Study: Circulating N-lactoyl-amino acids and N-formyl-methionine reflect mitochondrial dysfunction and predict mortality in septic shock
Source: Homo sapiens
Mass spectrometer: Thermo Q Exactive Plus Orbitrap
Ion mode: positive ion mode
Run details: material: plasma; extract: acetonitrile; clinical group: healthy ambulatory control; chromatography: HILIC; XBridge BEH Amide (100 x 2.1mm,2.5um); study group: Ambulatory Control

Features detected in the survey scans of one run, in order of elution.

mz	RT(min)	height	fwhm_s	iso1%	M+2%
82.945	4.27	1.2e5	30	-	-
341.098	4.27	9.5e4	6	-	-
153.090	4.27	8.4e4	12	-	-
146.980	4.27	8.0e4	31	-	-
174.112	4.27	7.9e4	13	-	-
192.040	4.27	7.2e4	8	-	-
314.181	4.27	6.3e4	5	-	-
89.035	4.27	5.8e4	27	-	-
319.116	4.27	4.9e4	5	-	-
468.237	4.27	4.5e4	7	-	-
122.071	4.27	3.7e4	12	-	-
470.132	4.27	3.6e4	11	-	-
115.087	4.29	8.9e5	6	5	-
257.074	4.29	7.9e5	7	10	-
176.029	4.29	5.2e5	5	-	-
273.048	4.29	3.3e5	7	12	-
181.046	4.29	2.5e5	4	-	-
90.055	4.29	1.1e5	8	-	-
189.123	4.29	8.9e4	6	-	-
93.065	4.29	6.8e4	6	-	-
224.064	4.29	6.1e4	5	-	-
371.032	4.29	5.9e4	5	-	-
156.102	4.29	5.2e4	7	-	-
286.114	4.29	4.9e4	8	-	-
101.035	4.29	4.0e4	24	-	-
144.102	4.31	9.5e5	6	8	-
74.096	4.31	7.9e5	47	-	-
283.033	4.31	4.8e5	6	9	-
187.058	4.31	3.9e5	6	-	-
289.041	4.31	3.8e5	6	-	-
137.069	4.31	3.0e5	10	-	-
192.102	4.31	1.6e5	7	-	-
217.068	4.31	1.3e5	13	-	-
184.133	4.31	1.2e5	9	-	-
150.091	4.31	1.1e5	10	-	-
161.018	4.31	1.0e5	4	-	-
255.123	4.31	7.4e4	5	-	-
134.118	4.31	6.9e4	23	-	-
293.078	4.31	6.1e4	5	-	-
442.116	4.31	4.9e4	5	-	-
209.128	4.31	3.9e4	5	-	-
404.958	4.31	3.8e4	6	-	-
202.119	4.33	4.8e5	9	8	-
263.139	4.33	2.7e5	6	17	-
277.105	4.33	1.8e5	5	14	-
245.077	4.33	1.7e5	6	-	-
147.047	4.33	1.4e5	6	-	-
164.074	4.33	8.6e4	18	-	-
98.097	4.33	6.5e4	7	-	-
209.056	4.33	4.9e4	5	-	-
93.057	4.33	4.7e4	5	-	-
172.133	4.33	4.6e4	9	-	-
122.060	4.33	4.5e4	17	-	-
305.015	4.33	4.1e4	5	-	-
274.165	4.33	3.9e4	10	-	-
155.045	4.33	3.4e4	12	-	-
142.086	4.35	8.1e5	7	7	-
276.181	4.35	3.9e5	6	16	-
473.064	4.35	1.7e5	5	-	-
94.069	4.35	1.2e5	6	-	-
495.046	4.35	9.8e4	5	-	-
160.043	4.35	6.7e4	6	-	-
94.069	4.35	5.6e4	5	-	-
162.022	4.35	5.3e4	5	-	-
215.064	4.35	5.3e4	6	-	-
96.081	4.35	4.2e4	6	-	-
220.118	4.37	9.9e5	5	8	2
88.076	4.37	4.8e5	59	-	-
413.018	4.37	3.2e5	6	-	-
228.994	4.37	2.9e5	9	-	-
435.000	4.37	1.4e5	6	-	-
159.113	4.37	1.4e5	11	-	-
381.106	4.37	7.4e4	5	-	-
344.911	4.37	6.0e4	9	-	-
492.958	4.37	5.8e4	6	-	-
286.107	4.37	5.7e4	5	-	-
110.060	4.37	5.4e4	17	-	-
397.079	4.37	5.2e4	5	-	-
244.968	4.37	4.7e4	7	-	-
170.081	4.37	4.5e4	17	-	-
346.908	4.37	4.0e4	7	-	-
139.988	4.37	3.9e4	24	-	-
253.101	4.37	3.6e4	6	-	-
124.076	4.39	7.5e5	9	7	-
182.079	4.39	2.1e5	5	-	-
246.108	4.39	1.7e5	7	-	-
165.014	4.39	1.2e5	13	-	-
144.066	4.39	9.2e4	12	-	-
382.071	4.39	9.0e4	11	-	-
223.169	4.39	5.7e4	7	-	-
100.076	4.41	1.0e6	5	4	-
160.097	4.41	3.5e5	6	-	-
140.038	4.41	1.8e5	6	-	-
305.087	4.41	1.0e5	5	-	-
184.001	4.41	9.3e4	6	-	-
162.019	4.41	8.5e4	4	-	-
327.068	4.41	8.1e4	5	-	-
243.134	4.41	7.7e4	12	-	-
86.069	4.41	6.3e4	6	-	-
259.048	4.41	4.5e4	5	-	-
267.115	4.41	4.2e4	7	-	-
221.092	4.43	8.7e5	6	-	-
221.045	4.43	4.0e5	6	-	-
199.063	4.43	3.7e5	6	-	-
243.074	4.43	3.7e5	6	-	-
86.094	4.43	3.3e5	5	-	-
86.099	4.43	2.5e5	6	-	-
86.094	4.43	2.2e5	7	-	-
87.093	4.43	1.8e5	5	-	-
86.093	4.43	1.4e5	5	-	-
86.123	4.43	1.1e5	6	-	-
86.100	4.43	9.5e4	7	-	-
265.056	4.43	8.7e4	7	-	-
237.087	4.43	8.5e4	10	-	-
131.278	4.43	7.9e4	7	-	-
171.113	4.43	7.8e4	9	-	-
132.934	4.43	7.2e4	7	-	-
440.030	4.43	6.8e4	7	-	-
291.983	4.43	5.8e4	6	-	-
583.254	4.43	4.7e4	6	-	-
187.127	4.43	4.3e4	25	-	-
297.106	4.43	4.1e4	5	-	-
261.044	4.43	3.6e4	5	-	-
301.118	4.43	3.5e4	5	-	-
259.069	4.43	3.4e4	6	-	-
152.068	4.45	5.3e5	5	-	-
80.050	4.45	4.9e5	7	-	-
174.050	4.45	3.5e5	5	-	-
86.099	4.45	3.4e5	6	-	-
329.142	4.45	1.5e5	6	-	-
131.084	4.45	1.4e5	5	-	-
158.081	4.45	1.1e5	7	-	-
156.065	4.45	1.1e5	10	-	-
159.149	4.45	1.0e5	11	-	-
82.065	4.45	9.0e4	6	-	-
192.040	4.45	8.1e4	7	-	-
115.075	4.45	7.6e4	7	-	-
168.042	4.45	7.1e4	6	-	-
173.129	4.45	7.0e4	6	-	-
237.019	4.45	7.0e4	6	-	-
216.058	4.45	6.7e4	9	-	-
408.180	4.45	6.4e4	9	-	-
263.056	4.45	6.2e4	13	-	-
174.076	4.45	5.7e4	6	-	-
275.124	4.45	4.8e4	6	-	-
200.092	4.45	4.6e4	9	-	-
196.097	4.45	4.2e4	11	-	-
175.087	4.45	4.0e4	12	-	-
387.100	4.45	3.9e4	5	-	-
145.097	4.45	3.8e4	12	-	-
122.064	4.45	3.6e4	6	-	-
169.097	4.45	3.5e4	7	-	-
112.076	4.45	3.5e4	11	-	-
70.065	4.45	3.4e4	21	-	-
88.076	4.47	6.5e5	10	5	-
172.097	4.47	3.0e5	7	-	-
258.069	4.47	7.1e4	9	-	-
117.102	4.47	5.7e4	12	-	-
274.017	4.47	4.9e4	6	-	-
188.128	4.47	3.9e4	12	-	-
203.081	4.47	3.7e4	7	-	-
192.123	4.49	5.2e5	6	8	-
104.992	4.49	3.3e5	24	-	-
72.081	4.49	3.2e5	10	-	-
118.123	4.49	3.1e5	19	-	-
129.102	4.49	2.7e5	6	-	-
186.112	4.49	2.7e5	6	-	-
162.076	4.49	2.5e5	6	-	-
206.040	4.49	2.3e5	6	-	-
186.076	4.49	2.1e5	8	-	-
128.071	4.49	1.5e5	19	-	-
138.055	4.49	1.4e5	10	-	-
277.116	4.49	1.1e5	7	-	-
353.192	4.49	9.8e4	7	-	-
98.071	4.49	9.7e4	23	-	-
99.067	4.49	9.5e4	55	-	-
198.974	4.49	9.5e4	4	-	-
255.134	4.49	5.0e4	5	-	-
97.065	4.49	4.9e4	10	-	-
182.082	4.49	4.1e4	10	-	-
127.087	4.49	3.5e4	24	-	-
176.092	4.49	3.3e4	10	-	-
179.029	4.51	5.1e5	6	-	-
204.087	4.51	4.5e5	8	7	-
222.097	4.51	2.7e5	12	-	-
75.055	4.51	2.0e5	32	-	-
184.058	4.51	2.0e5	5	-	-
152.071	4.51	1.9e5	6	-	-
144.066	4.51	1.7e5	7	-	-
85.028	4.51	1.5e5	4	-	-
191.081	4.51	1.4e5	7	-	-
192.102	4.51	1.2e5	8	-	-
121.040	4.51	8.7e4	5	-	-
415.114	4.51	6.0e4	4	-	-
213.063	4.51	5.5e4	10	-	-
279.031	4.51	4.7e4	5	-	-
265.116	4.51	3.8e4	12	-	-
151.084	4.51	3.7e4	5	-	-
114.055	4.53	9.2e5	6	7	-
170.118	4.53	8.6e5	6	10	-
146.081	4.53	8.4e5	5	-	-
260.053	4.53	8.2e5	8	10	8
168.063	4.53	7.2e5	5	-	-
132.066	4.53	6.1e5	6	-	-
154.048	4.53	5.1e5	6	-	-
189.073	4.53	3.1e5	6	-	-
230.139	4.53	1.7e5	7	-	-
200.997	4.53	1.7e5	58	-	-
289.071	4.53	7.8e4	8	-	-
375.098	4.53	7.1e4	10	-	-
215.064	4.53	6.7e4	5	-	-
446.135	4.53	5.8e4	7	-	-
147.022	4.53	5.2e4	8	-	-
95.060	4.53	5.0e4	7	-	-
350.062	4.53	4.8e4	5	-	-
224.095	4.53	4.7e4	13	-	-
315.088	4.53	3.3e4	5	-	-
188.049	4.53	3.2e4	5	-	-
102.055	4.55	6.9e5	6	-	-
85.028	4.55	4.3e5	5	-	-
151.058	4.55	2.8e5	6	-	-
359.124	4.55	2.7e5	10	19	-
261.217	4.55	2.5e5	5	-	-
148.043	4.55	2.5e5	6	-	-
430.161	4.55	2.3e5	10	20	-
87.026	4.55	2.2e5	6	-	-
243.139	4.55	2.2e5	6	-	-
333.047	4.55	2.1e5	4	-	-
220.151	4.55	1.5e5	6	-	-
240.121	4.55	1.5e5	5	-	-
217.118	4.55	1.4e5	5	-	-
102.037	4.55	1.4e5	6	-	-
216.171	4.55	1.2e5	5	-	-
177.988	4.55	9.8e4	5	-	-
180.099	4.55	9.6e4	5	-	-
159.065	4.55	9.6e4	6	-	-
501.198	4.55	9.3e4	6	-	-
147.118	4.55	9.2e4	8	-	-
134.031	4.55	8.8e4	5	-	-
104.689	4.55	7.5e4	14	-	-
103.530	4.55	7.1e4	6	-	-
204.044	4.55	4.9e4	6	-	-
74.024	4.55	4.9e4	11	-	-
261.077	4.55	4.3e4	17	-	-
181.047	4.55	4.3e4	5	-	-
347.098	4.55	4.3e4	5	-	-
234.087	4.55	4.2e4	15	-	-
174.087	4.55	4.0e4	10	-	-
457.161	4.55	3.3e4	8	-	-
246.095	4.57	7.1e5	5	-	-
200.128	4.57	6.8e5	6	8	-
105.104	4.57	3.8e5	8	-	-
148.114	4.57	3.4e5	10	-	-
302.196	4.57	3.3e5	5	-	-
163.053	4.57	2.1e5	5	-	-
228.117	4.57	1.9e5	5	-	-
224.113	4.57	1.8e5	5	-	-
203.053	4.57	1.8e5	6	-	-
365.055	4.57	1.8e5	6	-	-
306.002	4.57	1.7e5	8	-	-
251.981	4.57	1.6e5	8	-	-
195.113	4.57	1.5e5	5	-	-
166.975	4.57	1.5e5	5	-	-
151.055	4.57	1.2e5	5	-	-
209.996	4.57	9.1e4	7	-	-
433.071	4.57	9.1e4	6	-	-
386.124	4.57	9.0e4	8	-	-
190.009	4.57	7.0e4	6	-	-
126.055	4.57	6.8e4	16	-	-
284.020	4.57	6.7e4	7	-	-
103.050	4.57	6.5e4	31	-	-
253.978	4.57	5.5e4	6	-	-
327.984	4.57	5.0e4	7	-	-
180.087	4.57	3.8e4	19	-	-
145.061	4.57	3.3e4	18	-	-
196.986	4.59	3.3e5	10	-	-
262.038	4.59	2.6e5	12	-	-
211.071	4.59	8.8e4	12	-	-
276.025	4.61	9.4e4	10	-	-
104.097	4.61	9.1e4	16	-	-
128.953	4.63	9.5e5	8	-	-
260.149	4.63	4.3e5	6	-	-
338.236	4.63	2.3e5	5	-	-
334.159	4.63	1.9e5	6	-	-
328.139	4.63	1.5e5	8	-	-
356.141	4.63	1.4e5	14	-	-
335.217	4.63	1.2e5	5	-	-
275.196	4.63	1.2e5	5	-	-
107.967	4.63	1.1e5	31	-	-
96.922	4.63	9.0e4	34	-	-
141.066	4.63	7.9e4	8	-	-
373.170	4.63	5.1e4	8	-	-
200.005	4.63	4.8e4	11	-	-
283.163	4.65	7.4e5	6	-	-
247.201	4.65	4.5e5	6	-	-
236.162	4.65	3.6e5	5	-	-
249.181	4.65	2.9e5	5	-	-
117.389	4.65	2.6e5	7	-	-
118.789	4.65	2.5e5	7	-	-
222.184	4.65	7.9e4	5	-	-
214.090	4.65	5.3e4	44	-	-
317.207	4.67	3.3e5	5	-	-
144.927	4.67	2.0e5	8	-	-
258.144	4.67	2.0e5	5	-	-
166.084	4.67	1.8e5	10	-	-
190.155	4.67	7.3e4	7	-	-
339.038	4.67	7.0e4	10	-	-
118.071	4.69	6.0e5	5	-	-
104.118	4.69	2.0e5	6	-	-
104.094	4.69	1.2e5	6	-	-
249.992	4.69	1.2e5	6	-	-
73.076	4.69	8.4e4	23	-	-
399.347	4.69	3.7e4	17	-	-
88.076	4.71	4.0e5	10	-	-
202.155	4.71	3.0e5	7	-	-
490.990	4.71	1.6e5	4	-	-
350.121	4.71	1.2e5	17	-	-
178.086	4.73	1.0e6	6	8	-
98.096	4.73	2.5e5	7	-	-
431.066	4.73	8.3e4	7	-	-
88.022	4.73	5.0e4	12	-	-
427.024	4.75	8.1e5	7	10	9
175.108	4.75	7.7e5	6	10	-
244.079	4.75	5.5e5	6	9	-
177.134	4.75	3.2e5	8	-	-
243.984	4.75	2.8e5	8	-	-
126.066	4.75	1.9e5	4	-	-
616.070	4.75	1.6e5	7	-	-
185.005	4.75	1.3e5	8	-	-
260.053	4.75	8.5e4	7	-	-
242.019	4.75	6.7e4	6	-	-
279.159	4.75	6.2e4	12	-	-
654.027	4.75	5.5e4	6	-	-
228.232	4.75	4.7e4	12	-	-
632.044	4.75	4.5e4	5	-	-
228.010	4.77	9.5e5	8	-	-
433.031	4.77	9.2e5	8	13	-
226.045	4.77	8.5e5	7	11	-
95.049	4.77	7.5e5	5	-	-
799.110	4.77	6.6e5	7	27	-
307.026	4.77	6.5e5	8	8	-
148.114	4.77	3.8e5	9	-	-
121.065	4.77	3.1e5	6	-	-
183.078	4.77	3.0e5	6	-	-
118.065	4.77	2.9e5	7	-	-
251.197	4.77	2.4e5	5	-	-
306.030	4.77	2.3e5	8	-	-
449.005	4.77	1.9e5	8	-	-
638.052	4.77	1.9e5	8	24	-
636.087	4.77	1.7e5	7	-	-
220.037	4.77	1.7e5	7	-	-
323.000	4.77	1.6e5	11	-	-
348.068	4.77	1.6e5	6	-	-
206.029	4.77	1.4e5	6	-	-
815.083	4.77	1.2e5	6	-	-
137.060	4.77	1.1e5	6	-	-
385.003	4.77	8.9e4	7	-	-
821.090	4.77	8.8e4	6	-	-
109.065	4.77	7.3e4	7	-	-
365.047	4.77	6.9e4	6	-	-
135.081	4.77	6.7e4	14	-	-
179.005	4.77	6.7e4	5	-	-
89.071	4.77	6.3e4	19	-	-
76.039	4.77	5.5e4	15	-	-
314.147	4.77	5.1e4	14	-	-
614.103	4.77	5.1e4	7	-	-
188.071	4.77	5.1e4	12	-	-
222.003	4.77	4.7e4	6	-	-
168.096	4.77	3.9e4	8	-	-
349.073	4.79	3.2e5	7	-	-
843.074	4.79	2.3e5	7	28	-
495.076	4.79	1.8e5	8	-	-
246.095	4.79	1.7e5	6	-	-
241.155	4.79	1.6e5	5	-	-
107.049	4.79	1.3e5	6	-	-
103.054	4.79	1.3e5	6	-	-
152.071	4.79	7.3e4	13	-	-
216.027	4.79	7.1e4	5	-	-
348.078	4.79	4.9e4	5	-	-
197.001	4.79	4.1e4	9	-	-
392.287	4.79	3.5e4	8	-	-
408.074	4.81	2.3e5	8	-	-
255.134	4.81	1.7e5	5	-	-
176.011	4.81	1.7e5	6	-	-
221.076	4.81	1.3e5	6	-	-
385.070	4.81	1.1e5	6	-	-
386.124	4.81	5.5e4	8	-	-
391.102	4.83	8.2e5	7	11	-
139.052	4.83	4.5e5	7	-	-
245.948	4.83	2.9e5	5	-	-
407.076	4.83	2.6e5	7	-	-
90.091	4.83	1.7e5	19	-	-
169.058	4.83	1.2e5	11	-	-
494.079	4.83	1.0e5	7	-	-
92.049	4.83	1.0e5	6	-	-
227.139	4.83	1.0e5	6	-	-
223.966	4.83	1.0e5	11	-	-
144.009	4.83	9.8e4	6	-	-
101.071	4.83	8.5e4	14	-	-
198.021	4.83	8.5e4	13	-	-
